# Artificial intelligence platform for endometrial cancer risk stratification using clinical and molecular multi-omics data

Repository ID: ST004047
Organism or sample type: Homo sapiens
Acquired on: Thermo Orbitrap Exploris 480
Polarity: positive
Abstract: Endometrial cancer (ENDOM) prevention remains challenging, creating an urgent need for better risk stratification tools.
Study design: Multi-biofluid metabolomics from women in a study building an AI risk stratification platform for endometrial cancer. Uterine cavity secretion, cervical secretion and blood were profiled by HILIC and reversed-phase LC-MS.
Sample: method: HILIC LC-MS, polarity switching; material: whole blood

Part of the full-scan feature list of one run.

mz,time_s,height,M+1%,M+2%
362.151,84,7.9e7,20,3
74.097,84,1.9e7,-,-
790.574,84,1.1e7,51,-
818.606,85,1.1e7,-,-
318.161,85,6.5e6,19,-
619.491,86,9.5e6,32,11
766.574,88,3.0e7,52,-
262.238,90,9.1e6,13,-
834.600,91,5.9e7,50,24
832.585,91,3.5e7,53,-
794.605,92,3.8e7,49,20
830.569,92,1.8e7,50,-
89.619,94,1.1e7,-,-
810.600,95,1.3e8,51,16
809.587,95,6.1e7,-,-
846.537,95,6.8e6,-,-
808.582,97,1.5e8,-,-
828.551,97,1.9e7,-,-
844.525,97,1.7e7,46,-
89.619,97,1.4e7,-,-
258.280,97,6.6e6,-,-
74.097,98,2.0e7,-,-
111.055,98,1.4e7,-,-
829.554,99,8.8e6,-,-
89.731,99,7.7e6,-,-
806.569,101,3.7e8,52,-
768.590,101,2.6e7,47,-
89.619,101,1.4e7,-,-
86.953,101,1.2e7,-,-
74.096,101,2.1e7,-,-
520.333,103,1.1e7,26,-
804.551,105,2.8e7,52,-
782.569,105,4.8e8,50,-
74.096,105,2.0e7,-,-
86.953,105,1.8e7,-,-
87.064,105,9.5e6,-,-
74.097,108,2.3e7,7,-
111.055,108,1.8e7,7,-
780.553,109,5.5e7,51,-
820.525,109,1.5e7,48,-
742.574,109,7.8e6,-,-
813.617,109,7.6e6,-,-
87.177,115,6.8e6,-,-
74.097,115,1.8e7,-,-
564.359,115,1.0e7,30,8
822.539,115,8.8e6,-,-
784.583,117,2.0e8,48,-
786.599,117,1.3e8,45,13
111.055,117,1.7e7,-,-
87.177,117,7.2e6,-,-
230.248,119,1.9e7,16,-
111.055,119,1.6e7,-,-
84.286,121,1.0e7,-,-
226.180,121,2.1e7,17,-
74.096,122,1.9e7,-,-
84.286,124,2.2e7,-,-
171.149,124,1.2e7,9,-
772.583,124,7.4e6,-,-
608.385,126,1.1e7,31,10
84.398,127,1.2e7,-,-
758.569,129,8.3e8,46,18
84.286,129,3.3e7,-,-
84.398,129,1.4e7,-,-
756.553,130,4.9e7,49,-
184.073,130,2.3e7,-,-
74.097,130,1.9e7,-,-
796.525,131,2.4e7,51,-
74.097,132,1.3e7,-,-
744.553,134,7.4e6,49,29
732.553,138,2.0e7,45,23
730.538,139,2.3e7,43,-
652.411,139,1.1e7,31,8
577.483,139,8.8e6,42,-
279.232,139,8.7e6,19,-
235.119,139,6.5e6,11,-
426.358,148,1.3e7,-,-
696.437,150,7.4e6,-,-
184.064,150,7.4e6,6,-
230.248,152,1.8e7,17,-
790.574,153,1.0e7,-,-
86.953,154,1.1e7,-,-
89.619,156,1.9e7,-,-
818.606,156,1.4e7,53,-
820.624,156,8.2e6,53,-
834.600,156,9.5e7,50,29
832.584,156,5.3e7,50,-
766.574,156,4.1e7,48,-
792.590,156,2.5e7,54,-
830.568,156,2.5e7,56,-
796.623,156,1.4e7,31,-
102.128,156,1.1e7,-,-
810.600,157,2.3e8,50,-
794.606,157,5.9e7,50,-
150.113,157,2.7e7,8,-
86.953,157,2.1e7,-,-
74.097,157,1.1e7,-,-
90.067,157,8.4e6,-,-
89.843,157,7.3e6,-,-
87.064,158,1.2e7,-,-
828.552,159,1.5e7,-,-
